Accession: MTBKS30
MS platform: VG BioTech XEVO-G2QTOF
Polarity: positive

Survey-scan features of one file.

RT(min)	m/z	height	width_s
0.35	97.968	9.8e1	3
0.37	97.964	3.7e1	5
0.55	141.962	6.1e1	2
1.80	121.064	6.6e2	8
2.06	151.074	4.7e2	5
2.17	163.038	7.9e2	5
2.21	145.027	8.5e1	6
2.25	120.081	2.4e2	5
2.38	164.038	3.9e1	3
2.42	234.115	3.2e2	5
2.75	264.038	1.6e2	2
2.86	337.091	7.1e1	6
2.87	139.033	1.2e2	4
2.88	129.052	4.1e1	7
3.06	163.038	1.2e4	6
3.06	135.044	1.1e3	5
3.06	117.033	5.6e2	5
3.06	107.051	1.5e2	2
3.08	145.028	1.4e3	5
3.08	355.103	7.2e2	4
3.08	356.102	1.6e2	4
3.08	89.037	1.1e2	5
3.12	111.043	4.4e1	7
3.14	355.112	1.3e2	3
3.21	145.033	3.2e1	4
3.34	145.029	2.8e2	6
3.44	117.033	2.3e2	3
3.46	135.117	1.3e2	4
3.69	177.053	8.2e2	2
3.69	145.032	1.4e2	3
3.84	491.165	4.9e2	5
3.85	648.211	8.1e3	5
3.85	509.180	1.4e3	6
3.85	631.206	9.8e2	7
3.85	122.026	3.1e2	5
3.91	650.217	9.0e2	7
3.92	651.235	1.4e2	8
4.20	177.054	8.5e2	3
4.20	506.201	7.7e2	3
4.20	145.030	2.6e2	2
4.43	649.215	2.0e3	5
4.49	631.208	2.1e2	4
4.49	632.209	1.4e2	6
4.50	509.185	5.4e2	6
4.53	648.212	1.7e3	10
4.66	510.179	2.0e2	3
4.82	509.181	2.5e3	3
4.82	511.198	8.4e1	4
4.84	122.021	1.7e2	7
4.85	648.212	2.7e3	3
4.86	491.159	1.2e2	6
4.98	481.194	1.1e2	6
5.00	527.193	7.4e2	6
5.08	491.163	1.5e2	10
5.13	509.182	1.7e3	9
5.17	491.175	3.4e2	4
5.21	494.200	5.5e1	6
5.25	591.147	9.8e2	7
5.25	493.179	5.4e2	6
5.43	607.152	1.3e2	8
5.46	625.173	2.7e2	7
5.46	499.207	1.4e2	8
5.46	528.206	8.6e1	7
5.46	627.180	3.4e1	7
5.49	509.164	1.1e2	8
5.50	527.189	2.3e2	4
5.50	626.163	2.3e2	10
5.50	510.187	9.5e1	7
5.50	429.149	9.3e1	6
5.51	463.183	3.8e1	6
5.54	482.194	4.0e1	9
5.61	527.191	3.2e2	2
5.69	509.183	1.3e3	3
5.69	492.169	7.7e1	3
5.69	197.092	6.7e1	3
5.69	171.079	4.4e1	5
5.69	447.183	4.0e1	3
5.70	527.191	7.4e2	3
5.70	463.179	3.8e2	3
5.72	511.198	1.6e2	4
5.82	483.200	2.3e3	7
5.83	465.193	1.5e2	6
5.86	131.085	6.2e1	4
6.60	449.180	5.0e1	3
6.60	449.207	4.5e1	5
6.61	493.187	1.0e3	5
6.61	494.178	1.5e2	5
6.61	431.188	1.3e2	6
6.62	494.197	1.6e2	6
6.62	413.184	7.1e1	6
6.63	145.065	1.5e2	5
7.69	494.182	1.2e2	4
7.70	511.197	2.3e3	3
7.71	1021.373	6.7e2	3
7.71	493.185	5.4e2	3
7.71	475.168	1.2e2	2
7.73	512.172	2.8e1	4
11.59	147.929	1.7e2	3
11.59	149.929	1.5e2	6
11.76	106.903	4.3e1	11
11.91	149.930	2.0e2	8
12.13	124.111	1.0e2	4
12.22	147.933	1.6e2	6
12.32	149.931	2.2e2	13
12.37	147.931	2.1e2	10
12.42	108.904	1.1e2	11
12.57	149.937	3.5e1	3
12.65	108.907	4.2e1	7
12.69	149.931	1.9e2	5
13.00	97.969	8.6e1	11
13.26	97.966	1.2e2	4
13.32	97.969	1.4e2	5
13.33	141.960	1.1e2	4
13.38	97.966	1.2e2	2
13.38	141.955	9.1e1	4
13.43	97.969	1.4e2	8
13.44	141.959	1.4e2	6
13.56	97.969	2.0e2	2
13.57	141.957	8.6e1	6
13.59	141.962	9.7e1	2
13.70	97.968	1.4e2	3
13.72	141.958	1.0e2	3
13.73	97.970	1.9e2	2
13.80	97.966	1.1e2	3
13.86	97.965	1.3e2	3
13.99	141.952	3.9e1	2
14.03	141.958	9.5e1	3
14.13	97.970	1.3e2	2
14.25	141.956	2.4e1	3
14.29	141.958	5.5e1	2
14.34	141.955	6.7e1	3
14.35	97.968	1.1e2	2
14.45	141.957	7.8e1	2
14.48	141.961	5.5e1	2
14.55	97.971	1.1e2	3
14.57	141.956	5.9e1	1
14.62	97.966	5.0e1	2
14.64	97.971	1.0e2	2
14.65	141.960	6.4e1	2
14.77	141.957	6.7e1	4
14.82	97.969	1.1e2	2
14.90	97.966	8.2e1	2
14.93	141.959	1.1e2	3
